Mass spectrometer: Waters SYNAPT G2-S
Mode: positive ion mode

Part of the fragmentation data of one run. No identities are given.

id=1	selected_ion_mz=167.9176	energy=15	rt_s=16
│ m/e │ Abundance │
│ 152.0633 │ 1.000 │
//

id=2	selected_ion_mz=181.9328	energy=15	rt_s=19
│ m/e │ Abundance │
│ 102.0340 │ 0.778 │
│ 112.0110 │ 1.000 │
│ 123.0437 │ 0.815 │
//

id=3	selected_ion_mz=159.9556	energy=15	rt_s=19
│ m/e │ Abundance │
│ 143.2290 │ 1.000 │
│ 147.0759 │ 0.801 │
│ 155.6061 │ 0.923 │
//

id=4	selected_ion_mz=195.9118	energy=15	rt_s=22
│ m/e │ Abundance │
│ 100.8782 │ 0.700 │
│ 103.0509 │ 0.767 │
│ 117.9333 │ 1.000 │
│ 136.9306 │ 0.633 │
│ 137.0211 │ 1.000 │
│ 140.0713 │ 0.700 │
│ 159.1071 │ 0.800 │
│ 162.1875 │ 0.733 │
│ 165.0388 │ 0.833 │
│ 168.9720 │ 0.667 │
//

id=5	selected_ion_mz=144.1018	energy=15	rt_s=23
│ m/e │ Abundance │
│ 103.9659 │ 1.000 │
│ 125.4262 │ 0.846 │
│ 130.0656 │ 0.636 │
│ 144.0987 │ 0.609 │
//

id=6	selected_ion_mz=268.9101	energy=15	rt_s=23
│ m/e │ Abundance │
│ 104.0506 │ 0.237 │
│ 125.9494 │ 1.000 │
│ 151.9906 │ 0.322 │
│ 190.8753 │ 0.269 │
│ 201.9478 │ 0.398 │
│ 212.8733 │ 0.398 │
│ 228.8858 │ 0.289 │
│ 228.8936 │ 0.285 │
│ 230.8818 │ 0.462 │
│ 248.7542 │ 0.527 │
//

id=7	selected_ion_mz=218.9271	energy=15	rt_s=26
│ m/e │ Abundance │
│ 111.8932 │ 0.402 │
│ 118.9219 │ 1.000 │
│ 132.9068 │ 0.290 │
│ 138.9635 │ 0.275 │
│ 139.9085 │ 0.551 │
│ 145.9494 │ 0.710 │
│ 146.9360 │ 0.493 │
│ 160.9706 │ 0.275 │
│ 190.9851 │ 0.289 │
│ 197.9146 │ 0.275 │
//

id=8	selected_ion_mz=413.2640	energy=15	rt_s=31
│ m/e │ Abundance │
│ 205.8643 │ 0.451 │
│ 249.8335 │ 0.750 │
│ 260.7903 │ 0.500 │
│ 265.8521 │ 0.422 │
│ 307.8057 │ 0.359 │
│ 329.8105 │ 0.297 │
│ 330.8930 │ 0.438 │
│ 357.7701 │ 0.516 │
│ 367.6930 │ 0.281 │
│ 413.2648 │ 1.000 │
//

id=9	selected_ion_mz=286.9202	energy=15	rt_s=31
│ m/e │ Abundance │
│ 116.0648 │ 0.105 │
│ 132.9047 │ 0.105 │
│ 139.8692 │ 0.101 │
│ 192.8714 │ 0.162 │
│ 209.8723 │ 1.000 │
│ 209.9547 │ 0.113 │
│ 210.8819 │ 0.182 │
│ 214.9077 │ 0.134 │
│ 229.8689 │ 0.198 │
│ 230.8916 │ 0.130 │
//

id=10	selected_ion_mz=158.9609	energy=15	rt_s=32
│ m/e │ Abundance │
│ 124.9768 │ 1.000 │
//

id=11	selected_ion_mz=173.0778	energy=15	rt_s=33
│ m/e │ Abundance │
│ 113.9650 │ 0.564 │
│ 115.9536 │ 1.000 │
│ 116.9149 │ 0.436 │
│ 116.9334 │ 0.487 │
│ 132.9047 │ 0.385 │
│ 146.9806 │ 0.564 │
//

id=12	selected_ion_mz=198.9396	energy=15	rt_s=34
│ m/e │ Abundance │
│ 108.9633 │ 1.000 │
│ 109.9643 │ 0.317 │
│ 112.9241 │ 0.488 │
│ 120.9526 │ 0.402 │
│ 126.9710 │ 0.313 │
│ 140.9157 │ 0.354 │
│ 142.9501 │ 0.524 │
│ 143.9346 │ 0.476 │
│ 149.1132 │ 0.390 │
│ 183.9649 │ 0.317 │
//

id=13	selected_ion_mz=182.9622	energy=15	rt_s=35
│ m/e │ Abundance │
│ 101.9971 │ 0.182 │
│ 102.9729 │ 0.153 │
│ 108.9627 │ 0.255 │
│ 112.9244 │ 0.153 │
│ 126.9689 │ 0.201 │
│ 126.9731 │ 1.000 │
│ 132.0357 │ 0.160 │
│ 136.0365 │ 0.240 │
│ 140.9184 │ 0.163 │
│ 162.8477 │ 0.189 │
//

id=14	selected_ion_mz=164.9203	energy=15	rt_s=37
│ m/e │ Abundance │
│ 105.8962 │ 0.858 │
│ 115.9660 │ 0.906 │
│ 120.0002 │ 0.699 │
│ 138.1099 │ 0.747 │
│ 140.8873 │ 0.747 │
│ 145.9121 │ 0.556 │
│ 148.9052 │ 0.651 │
│ 150.9571 │ 0.779 │
│ 157.2024 │ 0.587 │
│ 159.0823 │ 1.000 │
//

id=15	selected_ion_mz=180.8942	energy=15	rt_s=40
│ m/e │ Abundance │
│ 110.0578 │ 1.000 │
│ 142.0890 │ 0.469 │
//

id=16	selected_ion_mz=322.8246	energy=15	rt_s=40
│ m/e │ Abundance │
│ 110.9980 │ 0.836 │
│ 114.0413 │ 0.459 │
│ 136.0501 │ 0.377 │
│ 149.0022 │ 0.377 │
│ 164.9194 │ 0.508 │
│ 172.9624 │ 1.000 │
│ 180.9040 │ 0.836 │
│ 220.1354 │ 0.426 │
│ 228.1027 │ 0.394 │
│ 261.0434 │ 0.410 │
//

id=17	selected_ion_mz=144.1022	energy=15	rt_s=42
│ m/e │ Abundance │
│ 102.0554 │ 0.019 │
│ 144.1022 │ 1.000 │
//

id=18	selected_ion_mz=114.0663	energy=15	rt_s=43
│ m/e │ Abundance │
│ 105.7541 │ 0.500 │
│ 108.3818 │ 0.358 │
│ 114.0658 │ 1.000 │
//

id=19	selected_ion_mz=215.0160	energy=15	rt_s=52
│ m/e │ Abundance │
│ 110.9970 │ 0.492 │
│ 153.0655 │ 0.381 │
│ 158.0812 │ 0.317 │
│ 170.0943 │ 0.651 │
│ 170.1171 │ 1.000 │
│ 171.0732 │ 0.317 │
│ 176.1270 │ 0.413 │
│ 198.0196 │ 0.365 │
│ 211.7675 │ 0.317 │
│ 215.0200 │ 0.333 │
//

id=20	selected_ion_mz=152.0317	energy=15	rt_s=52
│ m/e │ Abundance │
│ 108.0453 │ 0.981 │
│ 110.0719 │ 0.472 │
│ 110.9727 │ 0.318 │
│ 122.0223 │ 0.302 │
│ 127.0502 │ 0.460 │
│ 127.0546 │ 0.479 │
│ 136.0378 │ 1.000 │
//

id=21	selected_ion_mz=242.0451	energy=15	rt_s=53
│ m/e │ Abundance │
│ 110.0352 │ 1.000 │
│ 111.9626 │ 0.400 │
│ 124.0377 │ 0.412 │
│ 128.1065 │ 0.670 │
│ 135.0564 │ 0.412 │
│ 155.9556 │ 0.541 │
│ 166.0907 │ 0.553 │
│ 172.1100 │ 0.318 │
│ 182.9962 │ 0.459 │
│ 229.1544 │ 0.376 │
//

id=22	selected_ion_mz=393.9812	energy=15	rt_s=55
│ m/e │ Abundance │
│ 101.9766 │ 0.261 │
│ 104.0507 │ 0.205 │
│ 113.9398 │ 0.328 │
│ 129.9712 │ 0.943 │
│ 131.9493 │ 0.439 │
│ 145.9665 │ 0.201 │
│ 155.9502 │ 0.213 │
│ 201.9558 │ 1.000 │
│ 205.0677 │ 0.213 │
│ 307.9186 │ 0.190 │
//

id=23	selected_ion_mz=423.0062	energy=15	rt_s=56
│ m/e │ Abundance │
│ 106.9791 │ 0.098 │
│ 122.9754 │ 0.173 │
│ 124.9915 │ 1.000 │
│ 140.9855 │ 0.113 │
│ 143.0011 │ 0.111 │
│ 167.0506 │ 0.092 │
│ 168.9798 │ 0.122 │
│ 186.9869 │ 0.123 │
│ 186.9930 │ 0.084 │
│ 249.0732 │ 0.086 │
//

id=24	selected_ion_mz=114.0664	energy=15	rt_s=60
│ m/e │ Abundance │
│ 114.0646 │ 1.000 │
//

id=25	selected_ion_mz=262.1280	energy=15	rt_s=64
│ m/e │ Abundance │
│ 104.0546 │ 0.690 │
│ 106.0645 │ 0.687 │
│ 110.0606 │ 0.880 │
│ 115.9665 │ 0.952 │
│ 118.9175 │ 0.673 │
│ 119.0502 │ 1.000 │
│ 126.0566 │ 0.690 │
│ 133.9471 │ 0.833 │
│ 187.0879 │ 0.738 │
│ 216.0339 │ 0.854 │
//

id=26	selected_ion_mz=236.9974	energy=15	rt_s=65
│ m/e │ Abundance │
│ 128.1066 │ 1.000 │
│ 133.9107 │ 0.644 │
│ 146.0628 │ 0.644 │
│ 165.0621 │ 0.671 │
│ 165.0692 │ 0.581 │
│ 177.0651 │ 0.456 │
│ 178.0698 │ 0.842 │
│ 179.9483 │ 0.456 │
│ 195.0722 │ 0.420 │
│ 196.0987 │ 1.000 │
//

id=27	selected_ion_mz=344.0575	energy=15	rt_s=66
│ m/e │ Abundance │
│ 133.9428 │ 0.479 │
│ 136.9310 │ 0.608 │
│ 152.0330 │ 0.803 │
│ 164.9883 │ 0.400 │
│ 170.0437 │ 0.919 │
│ 193.1887 │ 0.414 │
│ 200.1037 │ 0.401 │
│ 215.0121 │ 1.000 │
│ 218.8701 │ 0.427 │
│ 344.0573 │ 0.919 │
//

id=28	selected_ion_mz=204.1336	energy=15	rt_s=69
│ m/e │ Abundance │
│ 115.0524 │ 0.406 │
│ 119.0149 │ 0.302 │
│ 121.0887 │ 0.408 │
│ 124.9920 │ 0.288 │
│ 133.0543 │ 0.348 │
│ 140.0691 │ 0.439 │
│ 144.0484 │ 0.470 │
│ 158.1305 │ 1.000 │
│ 161.0456 │ 0.485 │
│ 178.0465 │ 0.515 │
//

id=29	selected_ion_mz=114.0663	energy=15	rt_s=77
│ m/e │ Abundance │
│ 114.0639 │ 1.000 │
│ 114.0693 │ 0.267 │
//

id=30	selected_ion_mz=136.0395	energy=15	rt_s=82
│ m/e │ Abundance │
│ 111.0923 │ 0.422 │
│ 114.0513 │ 1.000 │
│ 117.9018 │ 0.822 │
│ 120.0400 │ 0.645 │
//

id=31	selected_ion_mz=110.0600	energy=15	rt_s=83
│ m/e │ Abundance │
│ 100.9574 │ 1.000 │
//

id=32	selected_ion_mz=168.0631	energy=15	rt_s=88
│ m/e │ Abundance │
│ 102.9545 │ 0.326 │
│ 111.0555 │ 0.512 │
│ 116.0325 │ 0.582 │
│ 121.0840 │ 0.674 │
│ 125.0615 │ 1.000 │
│ 125.0721 │ 0.860 │
│ 133.0133 │ 0.442 │
│ 139.9771 │ 0.814 │
//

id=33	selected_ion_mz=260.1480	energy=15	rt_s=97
│ m/e │ Abundance │
│ 109.9918 │ 0.212 │
│ 111.9591 │ 0.152 │
│ 117.9873 │ 1.000 │
│ 135.9354 │ 0.130 │
│ 140.0328 │ 0.160 │
│ 144.8948 │ 0.134 │
│ 146.0283 │ 0.108 │
│ 190.0680 │ 0.143 │
│ 235.9525 │ 0.113 │
│ 253.8927 │ 0.182 │
//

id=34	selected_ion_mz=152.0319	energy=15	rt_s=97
│ m/e │ Abundance │
│ 107.0593 │ 0.312 │
│ 108.0440 │ 1.000 │
│ 110.0630 │ 0.493 │
│ 112.0644 │ 0.272 │
│ 127.0856 │ 0.182 │
│ 136.0138 │ 0.299 │
//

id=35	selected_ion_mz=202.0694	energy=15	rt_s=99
│ m/e │ Abundance │
│ 102.9707 │ 0.198 │
│ 103.0558 │ 0.557 │
│ 126.0901 │ 0.217 │
│ 129.0510 │ 0.321 │
│ 130.0637 │ 1.000 │
│ 139.0049 │ 0.211 │
│ 147.0628 │ 0.217 │
│ 158.0614 │ 0.368 │
│ 160.0790 │ 0.425 │
│ 186.0762 │ 0.415 │
//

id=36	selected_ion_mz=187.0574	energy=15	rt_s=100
│ m/e │ Abundance │
│ 115.0518 │ 0.487 │
│ 118.0631 │ 0.477 │
│ 118.9222 │ 0.385 │
│ 143.0689 │ 1.000 │
│ 149.9096 │ 0.744 │
│ 166.9621 │ 0.539 │
//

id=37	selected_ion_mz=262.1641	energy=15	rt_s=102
│ m/e │ Abundance │
│ 136.1496 │ 0.125 │
│ 144.0992 │ 0.264 │
│ 144.1036 │ 0.394 │
│ 145.0487 │ 0.131 │
│ 160.0154 │ 0.208 │
│ 185.0792 │ 0.113 │
│ 206.0808 │ 0.134 │
│ 242.1369 │ 0.243 │
│ 242.9525 │ 0.211 │
│ 262.1638 │ 1.000 │
//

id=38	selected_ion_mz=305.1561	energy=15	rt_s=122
│ m/e │ Abundance │
│ 305.1559 │ 1.000 │
//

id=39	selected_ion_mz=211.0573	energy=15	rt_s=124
│ m/e │ Abundance │
│ 105.0338 │ 0.700 │
│ 123.0253 │ 0.660 │
│ 132.0441 │ 1.000 │
│ 134.0953 │ 0.766 │
│ 136.0208 │ 0.617 │
│ 150.0943 │ 0.681 │
│ 183.0680 │ 0.809 │
│ 187.0879 │ 0.724 │
│ 198.0800 │ 0.660 │
│ 199.0636 │ 0.851 │
//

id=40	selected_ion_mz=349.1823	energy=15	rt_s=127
│ m/e │ Abundance │
│ 349.1825 │ 1.000 │
//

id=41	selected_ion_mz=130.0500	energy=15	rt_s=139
│ m/e │ Abundance │
│ 124.9442 │ 1.000 │
//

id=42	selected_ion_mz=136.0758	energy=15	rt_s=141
│ m/e │ Abundance │
│ 109.0116 │ 1.000 │
//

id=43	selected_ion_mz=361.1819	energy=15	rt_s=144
│ m/e │ Abundance │
│ 120.0803 │ 0.266 │
│ 121.1033 │ 0.300 │
│ 149.0945 │ 0.184 │
│ 149.0997 │ 0.199 │
│ 158.0625 │ 0.152 │
│ 167.1085 │ 0.359 │
│ 176.9627 │ 0.240 │
│ 205.9472 │ 0.157 │
│ 255.0890 │ 0.169 │
│ 361.1843 │ 1.000 │
//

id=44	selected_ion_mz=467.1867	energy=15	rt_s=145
│ m/e │ Abundance │
│ 202.0799 │ 0.054 │
│ 293.1727 │ 0.048 │
│ 349.1823 │ 0.060 │
│ 350.1857 │ 0.298 │
│ 351.1844 │ 0.103 │
│ 407.1860 │ 0.148 │
│ 407.1931 │ 0.068 │
│ 408.1915 │ 1.000 │
│ 409.1936 │ 0.275 │
│ 410.1959 │ 0.055 │
//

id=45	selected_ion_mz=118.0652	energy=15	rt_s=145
│ m/e │ Abundance │
│ 118.0656 │ 1.000 │
//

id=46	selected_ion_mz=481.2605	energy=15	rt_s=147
│ m/e │ Abundance │
│ 481.2601 │ 1.000 │
//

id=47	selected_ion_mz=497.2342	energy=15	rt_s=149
│ m/e │ Abundance │
│ 126.9734 │ 0.023 │
│ 275.1128 │ 0.028 │
│ 323.2199 │ 0.041 │
│ 437.2340 │ 0.114 │
│ 438.2371 │ 1.000 │
│ 439.0385 │ 0.022 │
│ 439.2400 │ 0.299 │
│ 440.2395 │ 0.073 │
│ 440.2573 │ 0.020 │
//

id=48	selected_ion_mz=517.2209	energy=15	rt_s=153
│ m/e │ Abundance │
│ 136.9225 │ 0.243 │
│ 209.1226 │ 0.311 │
│ 219.0349 │ 0.263 │
│ 235.0151 │ 0.250 │
│ 270.0665 │ 0.284 │
│ 314.9412 │ 0.277 │
│ 345.1553 │ 0.250 │
│ 454.2713 │ 0.358 │
│ 489.2448 │ 0.304 │
│ 517.2278 │ 1.000 │
//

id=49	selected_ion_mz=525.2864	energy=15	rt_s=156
│ m/e │ Abundance │
│ 525.2865 │ 1.000 │
//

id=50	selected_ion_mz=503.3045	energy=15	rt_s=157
│ m/e │ Abundance │
│ 100.0216 │ 0.693 │
│ 133.0890 │ 0.893 │
│ 168.9962 │ 0.809 │
│ 172.9854 │ 0.809 │
│ 173.0292 │ 0.790 │
│ 213.9130 │ 0.905 │
│ 240.1094 │ 0.693 │
│ 309.1115 │ 1.000 │
│ 311.1970 │ 0.943 │
│ 328.1153 │ 0.751 │
//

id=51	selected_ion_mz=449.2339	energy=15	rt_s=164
│ m/e │ Abundance │
│ 177.1639 │ 0.005 │
│ 192.0498 │ 0.006 │
│ 199.0203 │ 0.006 │
│ 242.0883 │ 0.006 │
│ 275.1602 │ 0.187 │
│ 276.1562 │ 0.010 │
│ 276.1642 │ 0.019 │
│ 311.0311 │ 0.007 │
│ 413.6838 │ 0.011 │
│ 449.2336 │ 1.000 │
//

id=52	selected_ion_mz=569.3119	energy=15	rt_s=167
│ m/e │ Abundance │
│ 569.3116 │ 1.000 │
//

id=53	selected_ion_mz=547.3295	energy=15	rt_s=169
│ m/e │ Abundance │
│ 124.0105 │ 0.203 │
│ 188.9601 │ 0.194 │
│ 232.1425 │ 0.295 │
│ 292.3505 │ 0.180 │
│ 314.0758 │ 0.258 │
│ 327.0494 │ 0.203 │
│ 331.9113 │ 0.189 │
│ 345.0582 │ 0.339 │
│ 359.0522 │ 0.263 │
│ 375.1074 │ 1.000 │
//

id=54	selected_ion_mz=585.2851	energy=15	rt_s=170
│ m/e │ Abundance │
│ 126.9465 │ 0.494 │
│ 223.0632 │ 1.000 │
│ 226.9697 │ 0.879 │
│ 349.0858 │ 0.603 │
│ 355.9853 │ 0.566 │
│ 386.0011 │ 0.482 │
│ 401.0477 │ 0.530 │
│ 436.1135 │ 0.494 │
│ 527.2925 │ 0.783 │
│ 585.2902 │ 0.988 │
//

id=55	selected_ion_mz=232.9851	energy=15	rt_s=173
│ m/e │ Abundance │
│ 107.0504 │ 0.566 │
│ 128.0623 │ 0.755 │
│ 132.9001 │ 1.000 │
│ 132.9046 │ 0.679 │
│ 133.1040 │ 0.642 │
│ 133.9096 │ 0.604 │
│ 135.1188 │ 0.604 │
│ 136.0518 │ 0.698 │
│ 187.0964 │ 0.604 │
│ 189.1261 │ 0.566 │
//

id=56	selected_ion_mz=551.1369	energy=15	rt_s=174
│ m/e │ Abundance │
│ 145.0269 │ 0.870 │
│ 209.1115 │ 0.696 │
│ 213.8871 │ 0.738 │
│ 227.0213 │ 0.717 │
│ 239.0690 │ 1.000 │
│ 271.9500 │ 0.848 │
│ 316.8572 │ 0.957 │
│ 345.0566 │ 0.870 │
│ 376.6618 │ 0.761 │
│ 383.1556 │ 0.739 │
//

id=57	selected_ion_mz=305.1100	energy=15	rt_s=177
│ m/e │ Abundance │
│ 107.0847 │ 0.392 │
│ 120.9966 │ 0.292 │
│ 126.0423 │ 0.333 │
│ 130.1158 │ 0.392 │
│ 145.1001 │ 0.300 │
│ 167.0382 │ 0.308 │
│ 176.9866 │ 0.275 │
│ 180.0688 │ 1.000 │
│ 203.0843 │ 0.333 │
│ 305.1089 │ 0.970 │
//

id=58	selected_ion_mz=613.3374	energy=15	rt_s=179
│ m/e │ Abundance │
│ 613.3376 │ 1.000 │
//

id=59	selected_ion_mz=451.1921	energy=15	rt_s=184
│ m/e │ Abundance │
│ 212.9644 │ 0.332 │
│ 274.1510 │ 0.259 │
│ 275.1260 │ 0.300 │
│ 275.1625 │ 1.000 │
│ 276.1659 │ 0.592 │
│ 277.1801 │ 0.289 │
│ 278.1861 │ 0.281 │
│ 328.8852 │ 0.305 │
│ 440.7686 │ 0.312 │
│ 448.4185 │ 0.398 │
//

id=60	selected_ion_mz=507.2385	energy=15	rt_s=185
│ m/e │ Abundance │
│ 130.9994 │ 0.142 │
│ 153.0744 │ 0.122 │
│ 218.0828 │ 0.171 │
│ 281.0153 │ 0.143 │
│ 284.7832 │ 0.160 │
│ 364.1563 │ 0.129 │
│ 449.2361 │ 0.240 │
│ 450.2434 │ 0.129 │
│ 507.2315 │ 0.564 │
│ 507.2414 │ 1.000 │
//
